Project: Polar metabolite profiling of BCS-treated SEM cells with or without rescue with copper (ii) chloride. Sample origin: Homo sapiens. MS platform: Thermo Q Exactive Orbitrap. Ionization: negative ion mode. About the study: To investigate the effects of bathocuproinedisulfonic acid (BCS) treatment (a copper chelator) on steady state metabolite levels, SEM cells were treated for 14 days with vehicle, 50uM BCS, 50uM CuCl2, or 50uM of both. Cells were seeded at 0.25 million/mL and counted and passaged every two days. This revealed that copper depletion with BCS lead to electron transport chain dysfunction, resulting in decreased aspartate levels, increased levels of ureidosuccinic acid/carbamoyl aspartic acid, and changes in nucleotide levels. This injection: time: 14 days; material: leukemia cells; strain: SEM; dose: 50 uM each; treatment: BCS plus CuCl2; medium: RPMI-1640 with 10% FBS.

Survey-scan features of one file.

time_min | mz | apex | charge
8.63 | 143.035 | 1.7e5 | -
8.63 | 366.970 | 1.3e5 | -
8.63 | 222.999 | 1.3e5 | -
8.63 | 457.044 | 1.1e5 | -
8.63 | 565.061 | 1.0e5 | -
8.65 | 239.060 | 1.5e5 | -
8.65 | 165.031 | 1.9e6 | -
8.65 | 165.020 | 6.7e5 | -
8.65 | 193.035 | 5.0e5 | -
8.65 | 361.099 | 3.3e5 | -
8.65 | 231.062 | 3.3e5 | -
8.65 | 76.012 | 2.6e5 | -
8.65 | 130.023 | 2.6e5 | -
8.65 | 108.996 | 2.4e5 | -
8.65 | 101.004 | 2.3e5 | -
8.65 | 227.020 | 1.8e5 | -
8.65 | 185.082 | 1.8e5 | -
8.65 | 244.986 | 1.5e5 | -
8.65 | 403.110 | 1.2e5 | -
8.65 | 338.240 | 1.2e5 | -
8.65 | 309.102 | 1.2e5 | -
8.65 | 431.105 | 1.0e5 | -
8.67 | 339.117 | 8.0e5 | -
8.67 | 549.084 | 1.7e5 | -
8.67 | 520.106 | 1.3e5 | -
8.67 | 337.910 | 1.2e5 | -
8.68 | 118.051 | 1.4e6 | -
8.68 | 541.100 | 6.6e5 | 1
8.68 | 376.128 | 4.3e5 | -
8.68 | 527.104 | 2.5e5 | -
8.68 | 171.066 | 2.2e5 | -
8.68 | 163.113 | 2.1e5 | -
8.68 | 383.082 | 1.6e5 | -
8.68 | 264.966 | 1.4e5 | -
8.68 | 535.085 | 1.4e5 | -
8.68 | 445.120 | 1.3e5 | -
8.68 | 543.070 | 1.3e5 | -
8.68 | 269.030 | 1.1e5 | -
8.68 | 311.911 | 1.0e5 | -
8.70 | 355.034 | 1.4e6 | 1
8.70 | 187.022 | 1.4e6 | -
8.70 | 451.022 | 1.1e6 | 1
8.70 | 369.046 | 7.8e5 | -
8.70 | 191.037 | 5.6e5 | -
8.70 | 164.014 | 3.7e5 | -
8.70 | 227.202 | 3.7e5 | -
8.70 | 166.076 | 3.6e5 | -
8.70 | 391.089 | 3.1e5 | -
8.70 | 261.149 | 2.0e5 | -
8.70 | 277.145 | 1.9e5 | -
8.70 | 513.108 | 1.6e5 | -
8.70 | 303.072 | 1.5e5 | -
8.70 | 303.035 | 1.4e5 | -
8.70 | 342.129 | 1.1e5 | -
8.73 | 80.965 | 7.5e5 | -
8.73 | 123.061 | 5.0e5 | -
8.73 | 519.104 | 4.7e5 | -
8.73 | 593.942 | 3.8e5 | 1
8.73 | 396.024 | 3.8e5 | -
8.73 | 84.770 | 3.8e5 | -
8.73 | 101.004 | 2.3e5 | -
8.73 | 72.993 | 2.0e5 | -
8.73 | 557.075 | 1.7e5 | -
8.73 | 229.986 | 1.6e5 | -
8.73 | 393.982 | 1.4e5 | -
8.73 | 444.973 | 1.4e5 | -
8.73 | 408.982 | 1.2e5 | -
8.73 | 354.056 | 1.1e5 | -
8.73 | 233.031 | 1.0e5 | -
8.75 | 309.916 | 1.0e6 | -
8.75 | 342.082 | 5.4e5 | -
8.75 | 87.045 | 5.3e5 | -
8.75 | 338.908 | 4.5e5 | -
8.75 | 225.007 | 1.5e5 | -
8.75 | 129.012 | 1.2e5 | -
8.75 | 417.052 | 1.1e5 | -
8.75 | 227.020 | 1.1e5 | -
8.77 | 288.120 | 3.9e5 | -
8.78 | 143.108 | 1.2e6 | -
8.78 | 546.958 | 5.5e5 | 1
8.78 | 101.061 | 5.4e5 | -
8.78 | 124.023 | 3.0e5 | -
8.78 | 138.002 | 2.1e5 | -
8.78 | 249.150 | 1.8e5 | -
8.78 | 137.036 | 1.7e5 | -
8.78 | 431.104 | 1.3e5 | -
8.78 | 261.981 | 1.0e5 | -
8.79 | 394.912 | 1.0e5 | -
8.80 | 422.143 | 1.8e6 | 1
8.80 | 164.016 | 2.1e5 | -
8.80 | 165.061 | 2.0e5 | -
8.80 | 610.177 | 1.8e5 | 1
8.80 | 238.065 | 1.6e5 | -
8.80 | 136.033 | 1.3e5 | -
8.80 | 371.020 | 1.0e5 | -
8.82 | 196.025 | 5.4e5 | -
8.82 | 193.014 | 3.2e5 | -
8.82 | 143.071 | 2.3e5 | -
8.82 | 149.010 | 1.5e5 | -
8.82 | 284.268 | 1.4e5 | -
